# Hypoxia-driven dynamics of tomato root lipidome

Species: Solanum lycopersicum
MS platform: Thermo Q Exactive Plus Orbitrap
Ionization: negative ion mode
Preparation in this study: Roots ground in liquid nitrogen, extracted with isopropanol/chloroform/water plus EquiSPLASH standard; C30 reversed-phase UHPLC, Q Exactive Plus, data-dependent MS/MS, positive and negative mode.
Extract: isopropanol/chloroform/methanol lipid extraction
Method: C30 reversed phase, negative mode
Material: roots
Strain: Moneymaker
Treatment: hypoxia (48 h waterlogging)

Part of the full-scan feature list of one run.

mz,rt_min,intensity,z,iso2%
113.0231,8.67,1.5e5,-,-
112.9454,8.70,1.3e5,-,-
112.9805,8.71,1.2e5,-,-
112.9461,8.74,1.1e5,-,-
117.9177,8.75,2.4e5,-,-
789.4797,8.76,3.1e5,1,19
158.9896,8.76,9.5e4,-,-
115.9152,8.79,6.7e4,-,-
113.9249,8.80,4.6e5,-,-
142.9278,8.80,4.5e5,-,-
113.9875,8.80,4.1e5,-,-
160.9344,8.80,9.6e4,-,-
257.9085,8.81,1.5e5,-,-
417.8759,8.83,9.9e4,-,-
201.8584,8.83,9.6e4,-,-
115.8799,8.83,6.2e4,-,-
113.9875,8.84,4.0e5,-,-
115.9149,8.84,6.4e4,-,-
199.8504,8.85,2.4e5,-,-
113.0230,8.85,1.6e5,-,-
304.8985,8.85,7.3e4,-,-
115.9594,8.85,6.9e4,-,-
336.8556,8.86,7.9e4,-,-
142.9278,8.89,4.4e5,-,-
117.9177,8.89,2.8e5,-,-
176.9124,8.90,8.8e4,-,-
115.9151,8.90,6.9e4,-,-
112.9803,8.92,1.2e5,-,-
117.9177,8.93,2.8e5,-,-
341.3061,8.93,6.8e4,1,-
113.9875,8.94,4.2e5,-,-
113.0227,8.94,1.6e5,-,-
112.9464,8.95,7.9e4,-,-
131.0701,8.96,6.5e4,-,-
142.9278,8.97,4.8e5,-,-
607.4219,8.97,1.5e5,1,-
112.9882,8.98,1.3e5,-,-
149.9357,9.01,4.2e5,-,-
101.9227,9.01,7.8e4,-,-
113.9249,9.02,5.2e5,-,-
113.9875,9.02,4.6e5,-,-
100.9245,9.02,2.9e5,-,-
113.0234,9.02,1.7e5,-,-
138.0185,9.02,1.3e5,-,-
112.9802,9.02,1.3e5,-,-
115.9602,9.02,6.7e4,-,-
130.9277,9.02,2.0e5,-,-
137.0232,9.02,7.6e4,-,-
112.9804,9.04,1.2e5,-,-
158.9896,9.04,9.2e4,-,-
133.9223,9.04,4.5e5,-,-
112.9449,9.04,1.3e5,-,-
115.9153,9.04,7.6e4,-,-
115.8787,9.04,6.9e4,-,-
118.9315,9.04,6.7e4,-,-
115.9158,9.04,6.6e4,-,-
158.9677,9.05,7.6e4,-,-
765.4718,9.06,6.5e4,1,-
113.0227,9.07,1.6e5,-,-
142.9278,9.12,4.5e5,-,-
114.9327,9.12,2.8e5,-,-
158.9813,9.12,7.6e4,-,-
112.9799,9.13,1.3e5,-,-
158.9677,9.13,7.7e4,-,-
115.9152,9.15,7.2e4,-,-
796.5138,9.19,3.0e5,1,15
619.4217,9.20,2.1e5,1,12
158.9896,9.20,8.4e4,-,-
112.9456,9.21,1.2e5,-,-
115.9153,9.24,6.3e4,-,-
156.9800,9.26,5.5e5,-,-
113.9249,9.26,5.3e5,-,-
117.9177,9.26,2.8e5,-,-
158.9813,9.26,7.8e4,-,-
158.9684,9.26,7.2e4,-,-
144.9283,9.26,6.3e4,-,-
130.9277,9.27,1.8e5,-,-
158.9897,9.27,8.3e4,-,-
158.9689,9.27,8.0e4,-,-
112.9803,9.32,1.4e5,-,-
180.9725,9.32,6.7e4,-,-
145.0495,9.33,1.8e5,-,-
113.0229,9.33,1.6e5,-,-
146.9223,9.33,1.1e5,-,-
248.9603,9.34,1.1e5,-,-
803.1972,9.36,2.5e5,1,63
633.4373,9.39,1.1e5,-,-
477.3950,9.42,1.5e5,-,-
117.9350,9.43,3.8e5,-,-
145.0494,9.43,1.7e5,-,-
638.4405,9.43,1.7e5,1,13
231.9313,9.43,1.3e5,-,-
112.9459,9.43,1.3e5,-,-
112.9808,9.44,1.0e5,-,-
112.9803,9.45,1.3e5,-,-
112.9448,9.46,1.2e5,-,-
103.0386,9.46,1.1e5,-,-
158.9898,9.47,1.0e5,-,-
157.0496,9.47,6.9e4,-,-
825.5387,9.48,1.3e5,1,-
113.0234,9.49,1.4e5,-,-
839.4984,9.54,1.4e5,1,23
708.4614,9.54,1.1e5,1,14
112.9457,9.54,1.1e5,-,-
829.4875,9.54,6.2e4,-,-
113.9875,9.57,3.6e5,-,-
113.0226,9.57,1.2e5,-,-
817.4878,9.58,1.7e5,1,13
109.0664,9.58,1.3e5,-,-
109.1779,9.58,8.2e4,-,-
728.5326,9.58,7.1e4,1,-
112.9804,9.59,9.7e4,-,-
112.9448,9.60,9.2e4,-,-
103.0386,9.64,9.2e4,-,-
113.9875,9.65,3.1e5,-,-
622.4406,9.65,1.5e5,-,-
113.0234,9.65,1.1e5,-,-
187.8880,9.67,8.5e4,-,-
115.8784,9.68,6.2e4,-,-
136.8904,9.69,2.3e5,-,-
146.9207,9.69,2.0e5,-,-
260.8990,9.69,9.3e4,-,-
334.8546,9.69,8.1e4,-,-
550.3880,9.71,5.4e5,1,7
200.8582,9.71,4.2e5,-,-
220.8770,9.71,3.1e5,-,-
145.0495,9.71,1.9e5,-,-
160.9173,9.71,1.7e5,-,-
256.9062,9.71,1.3e5,-,-
838.4335,9.71,1.1e5,1,16
184.8890,9.71,7.4e4,-,-
144.9162,9.71,6.4e4,-,-
142.9278,9.72,4.8e5,-,-
135.8936,9.72,1.1e5,-,-
134.9206,9.72,1.0e5,-,-
336.8556,9.72,9.8e4,1,44
333.8560,9.72,8.9e4,-,-
115.9151,9.72,8.4e4,-,-
188.8870,9.72,7.6e4,-,-
115.9594,9.72,7.2e4,-,-
158.9676,9.72,7.1e4,-,-
160.9344,9.72,6.4e4,-,-
118.9351,9.72,8.1e4,-,-
222.8777,9.73,4.6e5,-,-
133.9223,9.73,4.4e5,-,-
224.8798,9.73,1.9e5,-,-
218.8774,9.73,1.6e5,-,-
118.9255,9.73,1.5e5,-,-
190.8876,9.73,1.2e5,-,-
201.8584,9.73,1.1e5,-,-
113.9249,9.74,4.7e5,-,-
621.4373,9.74,4.1e5,-,-
117.9177,9.74,3.0e5,-,-
219.8781,9.74,3.0e5,1,56
259.9006,9.74,2.9e5,-,-
216.8791,9.74,2.7e5,-,-
145.9256,9.74,1.1e5,-,-
138.0184,9.74,1.1e5,-,-
162.8924,9.74,8.3e4,-,-
115.9159,9.74,7.3e4,-,-
806.4974,9.76,6.5e4,1,-
112.9805,9.77,1.0e5,-,-
770.4982,9.78,1.2e5,1,-
817.4875,9.79,8.9e4,1,20
113.9875,9.80,4.2e5,-,-
112.9445,9.81,1.1e5,-,-
158.9897,9.81,8.2e4,-,-
112.9801,9.83,1.2e5,-,-
112.9801,9.85,1.3e5,-,-
142.9278,9.86,3.4e5,-,-
810.5294,9.86,1.4e5,1,-
796.5138,9.87,9.3e4,1,-
146.9223,9.87,8.6e4,-,-
158.9896,9.88,8.4e4,-,-
789.5161,9.89,9.9e4,1,19
101.9227,9.92,7.3e4,-,-
113.9249,9.93,4.5e5,-,-
101.9323,9.93,2.7e5,-,-
256.9062,9.93,8.2e4,-,-
784.5136,9.93,7.8e4,1,-
115.9595,9.93,6.7e4,-,-
113.9875,9.95,4.9e5,-,-
772.5138,9.95,3.1e5,1,11
691.4344,9.95,9.5e4,1,17
160.9344,9.95,9.1e4,-,-
210.9159,9.95,8.8e4,-,-
102.9305,9.95,7.6e4,-,-
228.9938,9.95,7.3e4,-,-
115.9150,9.95,6.5e4,-,-
199.8504,9.96,1.6e5,-,-
117.9177,9.98,2.9e5,-,-
303.8985,9.98,1.9e5,1,-
112.9445,9.98,1.1e5,-,-
115.9236,9.99,7.9e4,-,-
213.9102,10.00,1.5e5,-,-
113.0239,10.00,1.3e5,-,-
729.4714,10.02,1.1e5,1,-
767.4872,10.02,4.3e5,1,-
158.9897,10.04,8.7e4,-,-
117.9273,10.05,5.6e5,-,-
142.9278,10.05,4.2e5,-,-
118.9228,10.05,3.7e5,-,-
117.9177,10.05,2.7e5,-,-
100.9245,10.05,2.6e5,-,-
618.4775,10.05,1.3e5,-,-
117.9238,10.05,9.1e4,-,-
158.9688,10.05,6.3e4,-,-
149.9357,10.07,4.1e5,-,-
764.4875,10.07,2.1e5,1,14
113.0229,10.07,1.8e5,-,-
112.9802,10.07,1.5e5,-,-
342.8550,10.07,8.0e4,-,-
341.8574,10.07,6.5e4,-,-
112.9454,10.10,1.5e5,-,-
824.5452,10.11,1.7e5,1,17
257.9085,10.11,9.4e4,-,-
113.9875,10.13,4.5e5,-,-
142.9278,10.13,4.3e5,-,-
117.9350,10.13,5.7e5,-,-
112.9803,10.13,1.3e5,-,-
117.9177,10.14,2.7e5,-,-
920.5957,10.14,2.4e5,1,19
682.4457,10.14,2.4e5,1,-
103.0386,10.14,1.0e5,-,-
115.9153,10.14,6.3e4,-,-
113.0228,10.15,1.6e5,-,-
778.5031,10.16,7.5e4,1,-
206.9721,10.16,6.5e4,-,-
722.4772,10.17,1.8e5,1,13
112.9883,10.17,1.5e5,-,-
112.9460,10.19,1.4e5,-,-
145.0495,10.22,1.8e5,-,-
752.5236,10.22,8.8e4,1,-
567.3904,10.22,7.5e4,1,-
156.9800,10.24,4.9e5,1,14
729.4715,10.24,9.5e4,1,-
158.9675,10.24,7.1e4,-,-
113.9875,10.25,4.7e5,-,-
112.9805,10.25,1.5e5,-,-
113.0226,10.26,1.6e5,-,-
411.2209,10.26,7.2e4,-,-
793.5118,10.26,6.6e4,-,-
114.9885,10.28,1.2e5,-,-
696.4614,10.28,7.1e4,1,-
117.9177,10.29,2.3e5,-,-
815.4988,10.29,2.2e5,1,15
652.4563,10.29,2.0e5,1,10
841.5137,10.29,1.3e5,1,21
456.2186,10.29,1.2e5,1,-
744.5272,10.30,1.6e5,1,11
717.4718,10.30,1.2e5,1,11
684.4614,10.31,2.1e5,1,-
776.5533,10.33,1.9e5,1,11
248.9603,10.33,1.3e5,-,-
146.9223,10.33,1.2e5,-,-
594.4352,10.34,9.8e4,-,-
595.4395,10.34,6.5e4,-,-
526.4476,10.35,8.8e4,1,13
794.4976,10.38,8.3e4,1,15
113.0232,10.39,1.1e5,-,-
879.2150,10.42,9.6e4,-,-
116.9195,10.44,3.1e5,-,-
887.5140,10.45,3.2e5,-,-
146.9225,10.45,1.1e5,-,-
116.9195,10.47,3.0e5,-,-
117.9350,10.48,1.6e5,-,-
113.9875,10.49,2.2e5,-,-
100.9321,10.50,4.9e5,-,-
112.9802,10.50,6.4e4,-,-
841.5134,10.51,1.3e5,1,15
786.5295,10.54,4.8e5,1,13
146.9225,10.54,9.6e4,1,-
887.5140,10.59,3.0e5,1,19
116.9195,10.63,4.1e5,-,-
231.9313,10.63,1.6e5,-,-
836.5170,10.63,6.5e4,1,25
983.5950,10.64,4.8e5,1,21
877.2158,10.64,3.2e5,1,66
933.5043,10.64,1.9e5,1,26
239.0593,10.64,7.3e4,-,-
117.9177,10.65,1.3e5,-,-
117.9350,10.66,3.2e5,-,-
112.9803,10.66,9.5e4,-,-
112.9807,10.66,6.7e4,-,-
113.0228,10.67,1.5e5,-,-
113.9875,10.68,3.4e5,-,-
789.5147,10.68,6.7e4,1,-
798.5295,10.69,1.2e5,1,16
112.9462,10.69,1.1e5,-,-
130.9277,10.69,9.7e4,-,-
117.9350,10.71,3.8e5,-,-
142.9278,10.71,2.2e5,-,-
133.9223,10.71,2.1e5,-,-
112.9800,10.71,1.2e5,-,-
103.0386,10.71,1.0e5,-,-
710.4769,10.71,1.0e5,1,14
158.9896,10.71,8.1e4,-,-
739.4563,10.71,7.2e4,1,-
113.9875,10.72,3.9e5,-,-
226.9781,10.72,1.9e5,1,-
212.9103,10.73,4.6e5,-,-
117.9177,10.73,1.8e5,-,-
112.9883,10.73,1.2e5,-,-
112.9446,10.73,1.2e5,-,-
112.9875,10.73,1.1e5,-,-
810.5201,10.73,8.8e4,-,-
813.5481,10.73,7.9e4,-,-
200.8582,10.73,7.0e4,-,-
145.0859,10.74,6.9e4,-,-
808.5137,10.76,5.7e5,1,-
756.4823,10.77,1.5e5,1,14
113.0231,10.77,1.4e5,-,-
112.9801,10.77,1.0e5,-,-
112.9461,10.81,8.2e4,-,-
136.8904,10.84,8.3e4,-,-
819.5020,10.85,1.6e5,1,11
740.5262,10.85,1.4e5,1,17
103.0386,10.85,1.1e5,-,-
112.9804,10.85,7.8e4,-,-
112.9447,10.87,8.6e4,-,-
113.9875,10.88,2.9e5,-,-
117.9350,10.90,3.1e5,-,-
134.8934,10.90,2.3e5,-,-
812.5452,10.90,1.6e5,-,-
791.5314,10.90,1.2e5,1,14
113.9875,10.92,2.6e5,-,-
369.3374,10.92,2.2e5,1,-
146.9223,10.93,1.0e5,-,-
836.4177,10.95,6.3e4,1,23
698.4769,10.95,3.6e5,1,10
885.4220,10.97,6.8e4,1,29
142.9278,10.99,1.7e5,-,-
156.9800,11.01,3.6e5,-,-
116.9197,11.02,5.4e5,-,-
142.9278,11.02,1.9e5,-,-
117.9350,11.04,3.8e5,-,-
112.9804,11.04,7.1e4,-,-
774.5294,11.06,2.5e5,-,-
117.9350,11.08,4.3e5,-,-
769.5028,11.08,2.9e5,1,16
142.9278,11.09,2.4e5,-,-
731.4873,11.09,1.2e5,-,-
145.0495,11.10,1.9e5,-,-
113.0237,11.10,9.3e4,-,-
112.9800,11.10,7.3e4,-,-
829.5120,11.10,6.6e4,1,-
843.4122,11.10,6.3e4,1,25
766.5028,11.11,2.2e5,1,12
113.9875,11.12,2.6e5,-,-
138.0184,11.12,1.2e5,-,-
117.9177,11.14,2.4e5,-,-
487.3794,11.14,9.0e4,1,-
117.9350,11.15,4.9e5,-,-
838.5607,11.15,3.1e5,1,-
142.9278,11.15,2.6e5,-,-
113.0228,11.15,1.3e5,-,-
158.9675,11.15,9.6e4,-,-
158.9811,11.15,8.3e4,-,-
740.4877,11.15,7.8e4,1,23
226.9781,11.18,6.4e4,-,-
159.9778,11.21,4.2e5,-,-
160.9728,11.21,3.8e5,-,-
100.9245,11.21,1.7e5,1,-
158.9689,11.21,9.7e4,-,-
158.9089,11.21,7.7e4,-,-
859.4707,11.21,6.4e4,-,-
870.5257,11.21,1.4e5,-,-
714.5408,11.21,9.1e4,-,-
780.5186,11.21,9.0e4,1,-
137.0232,11.22,6.2e4,-,-
775.5329,11.25,4.8e5,1,-
748.5141,11.25,2.4e5,1,34
113.0228,11.26,9.5e4,-,-
871.5300,11.26,8.1e4,-,-
112.9799,11.26,7.1e4,-,-
160.9782,11.27,1.4e5,-,-
858.4679,11.27,1.1e5,-,-
117.9238,11.27,6.8e4,-,-
113.0234,11.30,1.3e5,-,-
159.0385,11.30,7.1e4,-,-
133.9223,11.31,3.2e5,-,-
112.9798,11.31,1.0e5,-,-
145.9256,11.32,8.5e4,-,-
724.4927,11.33,2.4e5,1,11
101.9323,11.33,2.3e5,-,-
117.9177,11.33,2.3e5,-,-
160.9173,11.33,1.5e5,-,-
112.9447,11.33,1.3e5,-,-
147.9200,11.33,7.6e4,-,-
686.4769,11.34,5.1e5,1,11
112.9802,11.34,1.2e5,-,-
101.9400,11.34,6.6e4,-,-
189.9203,11.36,5.4e5,-,-
156.9800,11.36,4.6e5,-,-
173.9253,11.36,1.0e5,-,-
134.9206,11.36,1.0e5,-,-
115.9236,11.36,6.6e4,-,-
117.9350,11.38,5.7e5,-,-
117.9273,11.38,5.4e5,-,-
142.9278,11.38,4.1e5,-,-
